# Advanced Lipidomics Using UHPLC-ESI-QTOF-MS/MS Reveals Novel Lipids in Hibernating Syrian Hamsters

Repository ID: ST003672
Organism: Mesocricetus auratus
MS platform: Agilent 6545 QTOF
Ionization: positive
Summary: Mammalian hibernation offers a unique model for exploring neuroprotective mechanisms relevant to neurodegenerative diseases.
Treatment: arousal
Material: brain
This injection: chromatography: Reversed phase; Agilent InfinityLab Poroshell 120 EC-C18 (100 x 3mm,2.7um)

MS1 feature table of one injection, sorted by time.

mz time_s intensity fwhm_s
857.649 717 2.4e3 4
566.558 717 1.6e3 5
695.676 718 6.3e3 5
540.533 718 3.7e3 11
637.627 718 2.1e3 5
579.581 718 2.0e3 17
580.580 718 1.3e3 22
713.616 718 1.2e3 5
906.661 719 5.4e3 4
932.676 719 4.8e3 7
583.565 719 3.9e3 5
741.600 719 3.4e3 20
740.640 719 2.3e3 17
741.640 719 2.1e3 16
918.666 720 6.4e3 8
769.632 720 4.5e3 15
724.517 720 4.4e3 24
609.586 720 4.3e3 5
878.648 720 3.7e3 4
920.640 720 3.6e3 7
859.668 720 3.5e3 5
766.575 720 2.9e3 7
753.634 720 1.9e3 14
729.601 720 1.6e3 11
753.666 720 1.5e3 14
715.589 720 1.3e3 34
726.626 720 1.1e3 15
701.574 720 1.1e3 12
830.603 721 5.6e3 5
155.154 721 4.0e3 378
894.621 721 2.6e3 21
788.556 721 2.0e3 11
758.644 721 1.8e3 7
151.096 721 1.6e3 255
112.095 721 1.5e3 8
695.633 721 1.3e3 38
752.659 721 1.3e3 20
709.644 721 1.1e3 9
169.966 721 1.1e3 120
916.681 722 6.2e3 6
